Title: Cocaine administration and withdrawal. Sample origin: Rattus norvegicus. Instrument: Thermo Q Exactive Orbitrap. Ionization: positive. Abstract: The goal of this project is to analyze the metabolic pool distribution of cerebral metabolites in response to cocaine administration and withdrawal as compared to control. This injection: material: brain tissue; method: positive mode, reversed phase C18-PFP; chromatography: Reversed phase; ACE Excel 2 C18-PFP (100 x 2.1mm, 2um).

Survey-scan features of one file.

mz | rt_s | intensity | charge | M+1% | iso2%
932.4 | 286 | 8.0e4 | - | - | -
981.1 | 286 | 7.0e4 | - | - | -
900.0 | 286 | 4.5e4 | - | - | -
908.1 | 287 | 6.9e4 | - | - | -
943.0 | 287 | 5.8e4 | - | - | -
989.6 | 287 | 3.7e4 | - | - | -
179.2 | 287 | 3.0e4 | - | - | -
958.0 | 287 | 2.8e4 | - | - | -
409.2 | 288 | 2.7e4 | 1 | 37 | -
884.6 | 288 | 6.3e4 | - | - | -
901.2 | 289 | 1.1e5 | - | - | -
964.1 | 289 | 9.0e4 | 1 | 59 | -
986.4 | 289 | 7.8e4 | - | - | -
893.2 | 289 | 7.1e4 | - | - | -
850.5 | 289 | 5.6e4 | - | - | -
974.9 | 289 | 4.8e4 | - | - | -
206.2 | 289 | 4.2e4 | - | - | -
954.4 | 289 | 3.4e4 | - | - | -
234.1 | 289 | 3.1e4 | - | - | -
880.8 | 289 | 1.2e5 | 1 | 26 | -
896.5 | 289 | 1.1e5 | - | - | -
952.6 | 289 | 9.6e4 | - | - | -
995.0 | 289 | 8.0e4 | - | - | -
920.1 | 289 | 7.9e4 | - | - | -
965.7 | 289 | 7.0e4 | - | - | -
922.5 | 289 | 6.8e4 | - | - | -
926.8 | 289 | 6.4e4 | - | - | -
983.9 | 289 | 5.7e4 | - | - | -
841.0 | 289 | 5.2e4 | - | - | -
968.2 | 289 | 4.8e4 | - | - | -
938.9 | 290 | 1.1e5 | - | - | -
977.1 | 290 | 9.8e4 | - | - | -
947.6 | 290 | 9.6e4 | - | - | -
924.3 | 290 | 9.6e4 | - | - | -
912.6 | 290 | 7.6e4 | - | - | -
961.1 | 290 | 7.2e4 | - | - | -
971.7 | 290 | 6.7e4 | - | - | -
993.6 | 290 | 6.1e4 | - | - | -
945.3 | 290 | 5.7e4 | 1 | 35 | -
997.7 | 290 | 5.2e4 | - | - | -
879.4 | 290 | 5.2e4 | - | - | -
948.3 | 290 | 5.1e4 | - | - | -
901.5 | 290 | 1.2e5 | - | - | -
955.0 | 290 | 9.0e4 | - | - | -
989.2 | 290 | 8.7e4 | - | - | -
987.2 | 290 | 8.7e4 | 1 | 67 | -
870.6 | 290 | 8.3e4 | - | - | -
940.8 | 290 | 5.7e4 | - | - | -
867.0 | 290 | 3.6e4 | - | - | -
943.7 | 290 | 3.6e4 | - | - | -
219.1 | 290 | 3.0e4 | - | - | -
982.0 | 291 | 1.0e5 | - | - | -
889.3 | 291 | 9.8e4 | - | - | -
893.6 | 291 | 8.9e4 | - | - | -
953.9 | 291 | 7.4e4 | - | - | -
971.3 | 291 | 6.4e4 | - | - | -
999.7 | 291 | 5.9e4 | - | - | -
826.4 | 291 | 5.0e4 | - | - | -
989.4 | 291 | 4.7e4 | - | - | -
838.0 | 291 | 4.3e4 | - | - | -
906.2 | 291 | 4.2e4 | - | - | -
803.4 | 291 | 4.2e4 | - | - | -
885.1 | 291 | 3.8e4 | - | - | -
860.5 | 291 | 3.1e4 | - | - | -
871.2 | 291 | 3.0e4 | - | - | -
781.3 | 291 | 8.0e4 | - | - | -
970.8 | 291 | 7.8e4 | - | - | -
925.1 | 291 | 6.5e4 | - | - | -
850.0 | 291 | 6.0e4 | - | - | -
902.9 | 291 | 5.6e4 | - | - | -
968.9 | 291 | 5.1e4 | - | - | -
842.0 | 291 | 4.2e4 | - | - | -
840.1 | 291 | 4.1e4 | - | - | -
498.0 | 291 | 3.7e4 | - | - | -
936.3 | 291 | 3.3e4 | - | - | -
218.1 | 291 | 3.1e4 | - | - | -
907.1 | 291 | 1.1e5 | 1 | 39 | -
861.5 | 291 | 9.1e4 | - | - | -
827.1 | 291 | 5.3e4 | - | - | -
933.9 | 291 | 4.8e4 | - | - | -
902.5 | 291 | 3.6e4 | - | - | -
878.6 | 292 | 6.5e4 | - | - | -
923.3 | 292 | 5.6e4 | - | - | -
961.6 | 292 | 5.5e4 | 1 | 28 | -
824.4 | 292 | 3.6e4 | - | - | -
895.5 | 292 | 3.3e4 | - | - | -
810.2 | 292 | 3.1e4 | - | - | -
897.9 | 292 | 2.8e4 | - | - | -
882.3 | 292 | 6.2e4 | - | - | -
920.4 | 292 | 5.9e4 | - | - | -
886.0 | 292 | 5.6e4 | - | - | -
852.1 | 292 | 4.1e4 | - | - | -
172.3 | 292 | 3.4e4 | - | - | -
899.6 | 292 | 2.7e4 | - | - | -
233.4 | 293 | 2.8e4 | - | - | -
252.8 | 293 | 7.3e4 | - | - | -
879.7 | 293 | 4.5e4 | - | - | -
183.1 | 293 | 3.5e4 | - | - | -
817.2 | 293 | 3.1e4 | - | - | -
405.6 | 294 | 9.9e4 | - | - | -
828.6 | 294 | 6.1e4 | - | - | -
940.8 | 294 | 6.0e4 | - | - | -
404.6 | 294 | 5.5e4 | - | - | -
365.2 | 294 | 4.0e4 | - | - | -
293.1 | 294 | 4.0e4 | - | - | -
403.2 | 294 | 3.3e4 | - | - | -
410.3 | 294 | 3.3e4 | 1 | 34 | -
910.1 | 294 | 3.1e4 | - | - | -
292.2 | 294 | 3.0e4 | - | - | -
296.3 | 294 | 2.9e4 | - | - | -
376.8 | 294 | 1.0e5 | - | - | -
265.0 | 294 | 7.7e4 | - | - | -
408.4 | 294 | 7.3e4 | - | - | -
374.1 | 294 | 7.1e4 | - | - | -
883.3 | 294 | 4.6e4 | - | - | -
390.5 | 294 | 4.6e4 | - | - | -
262.2 | 294 | 4.2e4 | - | - | -
382.8 | 294 | 3.7e4 | - | - | -
545.3 | 294 | 3.6e4 | 1 | 37 | -
447.2 | 294 | 3.5e4 | - | - | -
407.4 | 294 | 3.4e4 | - | - | -
502.6 | 294 | 3.3e4 | - | - | -
957.0 | 294 | 3.2e4 | - | - | -
993.9 | 294 | 3.1e4 | - | - | -
389.5 | 294 | 2.8e4 | - | - | -
253.1 | 294 | 9.8e4 | - | - | -
405.2 | 294 | 7.0e4 | - | - | -
263.0 | 294 | 5.5e4 | - | - | -
404.2 | 294 | 3.5e4 | - | - | -
279.0 | 294 | 3.4e4 | - | - | -
794.2 | 294 | 3.2e4 | - | - | -
310.7 | 294 | 3.1e4 | - | - | -
264.3 | 294 | 2.7e4 | - | - | -
294.0 | 295 | 4.9e4 | - | - | -
270.1 | 295 | 4.7e4 | - | - | -
946.0 | 295 | 3.6e4 | - | - | -
851.3 | 296 | 4.3e4 | - | - | -
857.6 | 296 | 3.3e4 | - | - | -
160.3 | 296 | 3.9e4 | - | - | -
179.3 | 297 | 8.6e4 | - | - | -
505.5 | 297 | 5.9e4 | 1 | 36 | -
942.6 | 297 | 3.8e4 | - | - | -
489.1 | 297 | 3.2e4 | 1 | 31 | -
500.3 | 297 | 2.9e4 | - | - | -
813.0 | 298 | 4.3e4 | - | - | -
473.4 | 298 | 9.9e4 | 1 | 42 | -
451.2 | 298 | 6.3e4 | - | - | -
498.2 | 298 | 4.5e4 | 1 | 39 | -
274.3 | 298 | 3.9e4 | - | - | -
928.6 | 298 | 3.4e4 | - | - | -
250.2 | 299 | 2.8e4 | - | - | -
95.5 | 300 | 1.1e5 | - | - | -
164.3 | 300 | 5.1e4 | - | - | -
232.1 | 300 | 4.0e4 | - | - | -
264.0 | 300 | 3.9e4 | - | - | -
195.9 | 300 | 1.1e5 | - | - | -
326.5 | 300 | 6.7e4 | - | - | -
269.0 | 300 | 5.6e4 | - | - | -
215.1 | 300 | 4.7e4 | - | - | -
384.0 | 300 | 4.0e4 | - | - | -
327.5 | 300 | 3.2e4 | - | - | -
301.1 | 301 | 3.0e4 | - | - | -
300.2 | 301 | 7.4e4 | - | - | -
258.0 | 301 | 5.4e4 | - | - | -
241.1 | 301 | 3.5e4 | - | - | -
195.1 | 302 | 8.5e4 | - | - | -
398.3 | 302 | 3.5e4 | - | - | -
271.2 | 302 | 7.5e4 | - | - | -
233.2 | 302 | 3.7e4 | - | - | -
248.1 | 302 | 3.6e4 | - | - | -
447.0 | 302 | 3.1e4 | - | - | -
366.8 | 302 | 2.9e4 | - | - | -
390.3 | 302 | 2.8e4 | - | - | -
234.0 | 302 | 1.0e5 | - | - | -
335.2 | 302 | 9.9e4 | 1 | 25 | -
239.2 | 302 | 6.1e4 | - | - | -
598.9 | 302 | 4.4e4 | 1 | 39 | -
231.2 | 302 | 3.4e4 | - | - | -
558.2 | 302 | 2.8e4 | - | - | -
391.2 | 303 | 7.3e4 | - | - | -
563.5 | 303 | 4.1e4 | - | - | -
528.1 | 303 | 3.9e4 | - | - | -
351.3 | 303 | 2.9e4 | - | - | -
389.2 | 303 | 5.8e4 | - | - | -
333.2 | 303 | 4.1e4 | - | - | -
357.2 | 303 | 3.4e4 | - | - | -
373.3 | 303 | 3.2e4 | - | - | -
419.4 | 303 | 2.9e4 | - | - | -
334.0 | 304 | 6.8e4 | - | - | -
216.3 | 304 | 4.9e4 | - | - | -
339.3 | 304 | 4.5e4 | - | - | -
284.0 | 304 | 8.8e4 | - | - | -
267.2 | 304 | 5.4e4 | - | - | -
268.3 | 304 | 4.0e4 | - | - | -
368.5 | 304 | 3.6e4 | - | - | -
525.4 | 305 | 4.6e4 | - | - | -
285.1 | 305 | 3.3e4 | - | - | -
539.4 | 305 | 4.3e4 | - | - | -
383.7 | 305 | 3.5e4 | - | - | -
454.2 | 305 | 3.2e4 | - | - | -
